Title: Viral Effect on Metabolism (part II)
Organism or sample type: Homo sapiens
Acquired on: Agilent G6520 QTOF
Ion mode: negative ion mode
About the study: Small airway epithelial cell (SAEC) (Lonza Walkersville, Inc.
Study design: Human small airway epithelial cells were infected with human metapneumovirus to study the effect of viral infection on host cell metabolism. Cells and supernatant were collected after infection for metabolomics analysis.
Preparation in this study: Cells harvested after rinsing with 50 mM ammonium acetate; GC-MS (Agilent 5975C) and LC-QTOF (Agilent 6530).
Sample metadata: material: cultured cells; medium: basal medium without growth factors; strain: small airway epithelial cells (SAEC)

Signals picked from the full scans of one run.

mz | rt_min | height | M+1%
344.984 | 6.51 | 1.2e3 | -
327.013 | 6.53 | 1.6e3 | -
132.997 | 6.53 | 1.5e3 | -
432.262 | 6.53 | 1.4e3 | -
394.975 | 6.55 | 1.8e3 | -
276.053 | 6.55 | 1.3e3 | -
388.131 | 6.58 | 1.5e3 | -
271.029 | 6.58 | 1.3e3 | -
195.048 | 6.58 | 1.2e3 | -
263.045 | 6.60 | 2.3e3 | -
334.140 | 6.60 | 1.5e3 | -
365.102 | 6.60 | 1.4e3 | -
388.134 | 6.60 | 1.3e3 | -
263.098 | 6.61 | 1.3e3 | -
273.010 | 6.63 | 1.3e3 | -
117.060 | 6.65 | 1.5e3 | -
444.976 | 6.65 | 1.2e3 | -
341.017 | 6.66 | 1.3e3 | -
165.031 | 6.66 | 1.2e3 | -
391.094 | 6.66 | 1.2e3 | -
316.071 | 6.68 | 1.5e3 | -
344.990 | 6.68 | 1.3e3 | -
435.121 | 6.70 | 2.7e3 | -
413.133 | 6.71 | 1.6e3 | -
359.068 | 6.75 | 2.5e3 | -
348.118 | 6.76 | 2.0e3 | -
273.015 | 6.76 | 1.3e3 | -
391.094 | 6.81 | 1.2e3 | -
394.975 | 6.85 | 1.4e3 | -
129.089 | 6.90 | 1.5e3 | -
430.979 | 6.91 | 1.6e3 | -
427.178 | 6.93 | 1.4e3 | -
291.128 | 6.95 | 2.4e3 | -
117.058 | 6.95 | 2.0e3 | -
311.169 | 6.95 | 1.4e3 | -
365.263 | 6.95 | 1.3e3 | -
331.087 | 6.96 | 3.0e3 | -
291.124 | 6.96 | 2.1e3 | -
426.154 | 6.98 | 1.6e3 | -
439.185 | 6.98 | 1.5e3 | -
119.134 | 6.98 | 1.3e3 | -
387.044 | 7.01 | 2.1e3 | -
389.037 | 7.01 | 1.2e3 | -
330.097 | 7.03 | 3.7e3 | -
124.007 | 7.03 | 2.9e3 | -
498.224 | 7.03 | 1.5e3 | -
319.026 | 7.05 | 2.0e3 | -
124.997 | 7.06 | 1.6e3 | -
665.188 | 7.08 | 4.3e3 | 30
513.110 | 7.08 | 1.5e3 | -
555.096 | 7.11 | 1.7e3 | -
498.218 | 7.13 | 1.7e3 | -
218.994 | 7.13 | 1.5e3 | -
165.024 | 7.13 | 1.3e3 | -
359.130 | 7.16 | 2.2e3 | -
455.181 | 7.16 | 1.6e3 | -
384.143 | 7.18 | 3.2e3 | -
129.090 | 7.18 | 1.5e3 | -
547.174 | 7.18 | 1.4e3 | -
242.176 | 7.20 | 1.5e3 | -
483.171 | 7.20 | 1.3e3 | -
266.149 | 7.20 | 1.2e3 | -
291.122 | 7.23 | 1.8e3 | -
190.054 | 7.26 | 1.6e3 | -
205.047 | 7.31 | 2.1e3 | -
74.025 | 7.33 | 2.8e3 | -
158.082 | 7.35 | 1.5e3 | -
483.177 | 7.35 | 1.3e3 | -
225.003 | 7.36 | 1.4e3 | -
449.127 | 7.38 | 1.7e3 | -
498.223 | 7.38 | 1.4e3 | -
330.106 | 7.41 | 2.6e3 | -
275.105 | 7.41 | 1.9e3 | -
352.856 | 7.41 | 1.3e3 | -
287.101 | 7.45 | 2.3e3 | -
242.176 | 7.45 | 1.5e3 | -
881.025 | 7.45 | 1.2e3 | -
394.974 | 7.48 | 1.8e3 | -
247.050 | 7.50 | 4.1e3 | -
124.999 | 7.50 | 1.5e3 | -
387.044 | 7.50 | 1.3e3 | -
249.037 | 7.51 | 3.8e3 | -
709.164 | 7.51 | 1.4e3 | -
242.075 | 7.53 | 3.2e3 | -
547.164 | 7.53 | 1.9e3 | -
359.073 | 7.56 | 1.6e3 | -
229.046 | 7.56 | 1.5e3 | -
427.180 | 7.56 | 1.4e3 | -
135.971 | 7.60 | 1.4e3 | -
291.117 | 7.60 | 1.4e3 | -
833.239 | 7.61 | 1.9e3 | -
547.158 | 7.63 | 1.8e3 | -
687.169 | 7.65 | 2.1e3 | 35
401.098 | 7.65 | 2.0e3 | -
365.085 | 7.65 | 1.7e3 | -
265.023 | 7.65 | 1.3e3 | -
498.227 | 7.68 | 1.5e3 | -
563.100 | 7.68 | 1.4e3 | -
376.121 | 7.70 | 1.2e3 | -
519.118 | 7.73 | 3.8e3 | -
144.995 | 7.73 | 2.1e3 | -
288.982 | 7.75 | 1.4e3 | -
817.266 | 7.76 | 4.2e3 | 38
344.980 | 7.76 | 1.4e3 | -
839.246 | 7.78 | 3.2e3 | -
375.119 | 7.80 | 3.9e3 | 23
480.971 | 7.80 | 1.7e3 | -
1007.298 | 7.80 | 1.5e3 | -
985.316 | 7.81 | 1.7e3 | -
365.083 | 7.83 | 1.8e3 | -
417.091 | 7.83 | 1.8e3 | -
140.032 | 7.83 | 1.7e3 | -
188.939 | 7.83 | 1.5e3 | -
265.021 | 7.83 | 1.5e3 | -
129.086 | 7.83 | 1.3e3 | -
116.963 | 7.85 | 1.9e3 | -
777.160 | 7.85 | 1.5e3 | -
291.111 | 7.85 | 1.2e3 | -
223.016 | 7.86 | 1.9e3 | -
569.148 | 7.86 | 1.4e3 | -
693.177 | 7.88 | 3.3e3 | 32
308.084 | 7.88 | 2.3e3 | -
221.054 | 7.88 | 2.0e3 | -
512.145 | 7.88 | 2.0e3 | -
366.077 | 7.88 | 1.9e3 | -
229.048 | 7.88 | 1.8e3 | -
341.008 | 7.88 | 1.6e3 | -
547.122 | 7.90 | 3.3e3 | -
650.217 | 7.90 | 3.0e3 | -
313.000 | 7.90 | 2.0e3 | -
401.090 | 7.90 | 1.7e3 | -
415.111 | 7.90 | 1.5e3 | -
122.967 | 7.90 | 1.4e3 | -
631.092 | 7.90 | 1.2e3 | -
490.163 | 7.91 | 3.5e3 | -
150.017 | 7.91 | 1.4e3 | -
923.229 | 7.93 | 1.4e3 | -
631.085 | 7.93 | 1.3e3 | -
397.071 | 7.95 | 4.2e3 | -
463.040 | 7.95 | 2.5e3 | -
413.046 | 7.95 | 1.6e3 | -
417.094 | 7.96 | 1.9e3 | -
251.071 | 7.96 | 1.6e3 | -
405.071 | 7.96 | 1.5e3 | -
127.154 | 7.96 | 1.4e3 | -
658.213 | 7.96 | 1.3e3 | -
129.051 | 7.98 | 2.5e3 | -
419.088 | 7.98 | 1.7e3 | -
875.225 | 7.98 | 1.5e3 | 54
707.172 | 8.00 | 3.6e3 | 34
294.067 | 8.00 | 1.6e3 | -
555.096 | 8.00 | 1.6e3 | 49
395.111 | 8.01 | 3.4e3 | -
221.131 | 8.01 | 2.8e3 | -
219.174 | 8.01 | 1.5e3 | -
299.097 | 8.03 | 2.6e3 | -
729.157 | 8.03 | 2.0e3 | -
548.121 | 8.03 | 2.0e3 | -
138.021 | 8.03 | 1.7e3 | -
374.073 | 8.03 | 1.4e3 | -
440.136 | 8.03 | 1.4e3 | -
273.080 | 8.03 | 1.3e3 | -
194.987 | 8.03 | 1.3e3 | -
225.185 | 8.05 | 4.0e3 | -
1162.219 | 8.05 | 3.4e3 | 48
323.217 | 8.05 | 3.4e3 | -
1064.110 | 8.05 | 3.3e3 | 39
367.356 | 8.05 | 2.9e3 | 29
729.154 | 8.05 | 2.4e3 | -
765.131 | 8.05 | 2.3e3 | -
351.234 | 8.05 | 2.1e3 | -
339.325 | 8.05 | 2.0e3 | -
1190.249 | 8.05 | 2.0e3 | -
301.094 | 8.05 | 1.7e3 | -
425.124 | 8.05 | 1.7e3 | -
381.372 | 8.05 | 1.7e3 | -
472.996 | 8.05 | 1.5e3 | -
417.030 | 8.05 | 1.4e3 | -
325.309 | 8.05 | 1.3e3 | -
157.085 | 8.05 | 1.3e3 | -
353.339 | 8.05 | 1.3e3 | -
279.162 | 8.06 | 3.0e3 | -
297.151 | 8.06 | 2.6e3 | -
413.222 | 8.06 | 2.6e3 | -
583.084 | 8.06 | 2.2e3 | -
341.154 | 8.06 | 2.2e3 | -
307.261 | 8.06 | 2.1e3 | -
365.262 | 8.06 | 1.6e3 | -
455.032 | 8.06 | 1.5e3 | -
322.205 | 8.06 | 1.3e3 | -
1148.205 | 8.08 | 4.2e3 | 53
337.227 | 8.08 | 3.6e3 | -
330.977 | 8.08 | 3.0e3 | -
387.047 | 8.08 | 2.1e3 | -
399.205 | 8.08 | 2.0e3 | -
303.201 | 8.08 | 1.8e3 | -
465.301 | 8.08 | 1.6e3 | -
248.046 | 8.08 | 1.6e3 | -
331.106 | 8.08 | 1.5e3 | -
301.221 | 8.08 | 1.5e3 | -
397.329 | 8.08 | 1.3e3 | -
221.048 | 8.08 | 1.3e3 | -
250.048 | 8.08 | 1.2e3 | -
339.199 | 8.10 | 3.9e3 | 27
289.070 | 8.10 | 2.9e3 | -
323.113 | 8.10 | 2.6e3 | -
116.967 | 8.10 | 2.3e3 | -
309.189 | 8.10 | 2.2e3 | -
767.129 | 8.10 | 1.8e3 | -
213.054 | 8.10 | 1.7e3 | -
1188.220 | 8.10 | 1.5e3 | -
383.222 | 8.10 | 1.5e3 | -
425.256 | 8.10 | 1.4e3 | -
415.034 | 8.11 | 3.8e3 | -
257.238 | 8.11 | 3.2e3 | -
321.209 | 8.11 | 2.9e3 | -
201.030 | 8.11 | 2.1e3 | -
266.150 | 8.11 | 1.7e3 | -
280.234 | 8.11 | 1.6e3 | -
188.044 | 8.11 | 1.5e3 | -
185.153 | 8.11 | 1.4e3 | -
215.048 | 8.11 | 1.4e3 | -
275.168 | 8.13 | 3.4e3 | -
307.191 | 8.13 | 3.0e3 | -
421.225 | 8.13 | 2.5e3 | -
279.055 | 8.13 | 2.3e3 | -
399.210 | 8.13 | 2.0e3 | -
1092.141 | 8.13 | 1.7e3 | -
1187.154 | 8.13 | 1.6e3 | -
825.087 | 8.13 | 1.6e3 | -
199.170 | 8.15 | 4.0e3 | -
213.185 | 8.15 | 2.7e3 | -
236.064 | 8.15 | 1.6e3 | -
344.984 | 8.15 | 1.2e3 | -
599.077 | 8.16 | 3.5e3 | -
657.035 | 8.16 | 3.2e3 | 29
265.007 | 8.16 | 2.9e3 | -
453.009 | 8.16 | 2.8e3 | -
309.278 | 8.16 | 2.4e3 | -
188.970 | 8.16 | 2.0e3 | -
619.063 | 8.16 | 1.9e3 | -
474.991 | 8.16 | 1.5e3 | -
621.062 | 8.16 | 1.4e3 | -
353.199 | 8.16 | 1.3e3 | -
380.071 | 8.18 | 2.6e3 | -
548.125 | 8.18 | 1.5e3 | -
349.231 | 8.18 | 1.3e3 | -
214.045 | 8.20 | 3.5e3 | -
444.994 | 8.20 | 1.8e3 | -
823.089 | 8.20 | 1.6e3 | -
129.089 | 8.20 | 1.6e3 | -
438.029 | 8.20 | 1.5e3 | -
655.038 | 8.21 | 3.2e3 | -
285.024 | 8.21 | 2.3e3 | -
331.048 | 8.21 | 2.2e3 | -
883.033 | 8.21 | 1.6e3 | -
510.968 | 8.21 | 1.5e3 | -
316.062 | 8.21 | 1.3e3 | -
451.011 | 8.23 | 3.3e3 | -
228.068 | 8.23 | 3.2e3 | -
490.981 | 8.23 | 2.4e3 | -
137.035 | 8.23 | 2.0e3 | -
322.948 | 8.23 | 1.9e3 | -
388.133 | 8.23 | 1.3e3 | -
273.085 | 8.23 | 1.3e3 | -
399.112 | 8.23 | 1.2e3 | -
315.033 | 8.25 | 1.7e3 | -
472.989 | 8.25 | 1.6e3 | -
144.110 | 8.25 | 1.4e3 | -
530.964 | 8.25 | 1.3e3 | -
494.966 | 8.25 | 1.3e3 | -
714.994 | 8.26 | 2.7e3 | -
712.996 | 8.26 | 2.2e3 | -
211.070 | 8.26 | 2.0e3 | -
433.029 | 8.26 | 1.4e3 | -
276.051 | 8.26 | 1.3e3 | -
226.999 | 8.28 | 3.7e3 | -
376.896 | 8.28 | 3.5e3 | -
881.033 | 8.28 | 1.8e3 | -
508.969 | 8.28 | 1.7e3 | -
335.213 | 8.28 | 1.6e3 | -
444.988 | 8.28 | 1.6e3 | -
258.066 | 8.28 | 1.4e3 | -
770.956 | 8.28 | 1.3e3 | -
941.004 | 8.28 | 1.3e3 | -
114.021 | 8.28 | 1.3e3 | -
544.951 | 8.30 | 4.0e3 | -
282.961 | 8.30 | 3.6e3 | -
604.902 | 8.30 | 2.9e3 | -
214.035 | 8.30 | 2.7e3 | -
716.989 | 8.30 | 1.6e3 | -
662.860 | 8.30 | 1.5e3 | -
391.070 | 8.30 | 1.5e3 | -
830.917 | 8.30 | 1.5e3 | -
774.948 | 8.30 | 1.3e3 | -
474.987 | 8.30 | 1.3e3 | -
320.937 | 8.31 | 4.0e3 | -
233.001 | 8.33 | 2.9e3 | -
265.002 | 8.33 | 2.6e3 | -
606.899 | 8.33 | 2.0e3 | -
772.952 | 8.33 | 2.0e3 | -
664.857 | 8.33 | 1.4e3 | -
342.917 | 8.35 | 1.8e3 | -
602.905 | 8.35 | 1.7e3 | -
339.047 | 8.35 | 1.5e3 | -
568.926 | 8.35 | 1.3e3 | -
284.959 | 8.36 | 2.3e3 | -
436.851 | 8.36 | 2.2e3 | -
188.047 | 8.36 | 1.5e3 | -
494.808 | 8.36 | 1.4e3 | -
274.051 | 8.38 | 3.2e3 | -
380.896 | 8.38 | 2.5e3 | -
438.851 | 8.38 | 1.6e3 | -
380.971 | 8.38 | 1.4e3 | -
266.804 | 8.38 | 1.3e3 | -
530.951 | 8.38 | 1.3e3 | -
161.997 | 8.40 | 1.9e3 | -
270.252 | 8.40 | 1.7e3 | -
434.853 | 8.40 | 1.6e3 | -
307.006 | 8.40 | 1.5e3 | -
309.200 | 8.40 | 1.5e3 | -
689.107 | 8.40 | 1.4e3 | -
400.876 | 8.40 | 1.3e3 | -
189.002 | 8.40 | 1.3e3 | -
276.050 | 8.40 | 1.3e3 | -
340.919 | 8.41 | 2.1e3 | -
268.800 | 8.41 | 2.0e3 | -
180.999 | 8.43 | 2.9e3 | -
866.006 | 8.43 | 2.7e3 | 64
883.001 | 8.43 | 2.3e3 | -
345.088 | 8.43 | 2.1e3 | -
691.976 | 8.43 | 1.9e3 | -
969.008 | 8.43 | 1.7e3 | -
234.003 | 8.43 | 1.4e3 | -
640.971 | 8.43 | 1.4e3 | -
315.034 | 8.43 | 1.4e3 | -
275.043 | 8.43 | 1.3e3 | -
141.125 | 8.43 | 1.3e3 | -
255.104 | 8.43 | 1.2e3 | -
749.063 | 8.43 | 1.2e3 | -
337.233 | 8.45 | 3.0e3 | -
579.017 | 8.46 | 3.0e3 | -
581.011 | 8.46 | 2.9e3 | -
636.975 | 8.46 | 1.9e3 | -
270.797 | 8.46 | 1.5e3 | -
275.050 | 8.46 | 1.3e3 | -
583.010 | 8.46 | 1.3e3 | -
747.065 | 8.46 | 1.3e3 | -
638.972 | 8.48 | 2.7e3 | -
339.041 | 8.48 | 1.5e3 | -
405.070 | 8.48 | 1.5e3 | -
543.040 | 8.48 | 1.4e3 | -
958.993 | 8.48 | 1.3e3 | -
631.148 | 8.48 | 1.2e3 | -
696.931 | 8.50 | 2.1e3 | -
605.998 | 8.50 | 1.4e3 | -
198.891 | 8.50 | 1.3e3 | -
289.071 | 8.51 | 2.5e3 | -
152.938 | 8.51 | 2.0e3 | -
485.082 | 8.51 | 2.0e3 | -
694.947 | 8.51 | 1.9e3 | -
115.024 | 8.51 | 1.6e3 | -
256.851 | 8.51 | 1.4e3 | -
535.173 | 8.51 | 1.3e3 | -
134.899 | 8.51 | 1.2e3 | -
841.096 | 8.53 | 2.1e3 | -
427.123 | 8.55 | 2.2e3 | -
781.139 | 8.55 | 2.0e3 | -
419.083 | 8.55 | 1.8e3 | -
839.098 | 8.55 | 1.5e3 | -
899.055 | 8.55 | 1.4e3 | -
507.061 | 8.55 | 1.3e3 | -
181.004 | 8.56 | 2.9e3 | -
246.981 | 8.56 | 2.0e3 | -
530.058 | 8.56 | 1.5e3 | -
411.048 | 8.56 | 1.5e3 | -
590.253 | 8.56 | 1.2e3 | -
665.222 | 8.58 | 2.7e3 | -
723.180 | 8.58 | 2.2e3 | -
434.949 | 8.58 | 1.8e3 | -
783.138 | 8.58 | 1.5e3 | -
744.955 | 8.58 | 1.2e3 | -
518.179 | 8.61 | 1.3e3 | -
480.961 | 8.61 | 1.3e3 | -
422.995 | 8.65 | 1.4e3 | -
451.162 | 8.65 | 1.4e3 | -
193.007 | 8.66 | 1.6e3 | -
330.979 | 8.66 | 1.6e3 | -
530.063 | 8.66 | 1.5e3 | -
478.181 | 8.66 | 1.3e3 | -
258.049 | 8.68 | 1.3e3 | -
255.107 | 8.68 | 1.3e3 | -
275.047 | 8.68 | 1.2e3 | -
520.164 | 8.70 | 1.6e3 | -
337.049 | 8.70 | 1.4e3 | -
241.093 | 8.70 | 1.4e3 | -
233.052 | 8.70 | 1.2e3 | -
695.019 | 8.71 | 1.7e3 | -
365.038 | 8.71 | 1.6e3 | -
309.202 | 8.71 | 1.4e3 | -
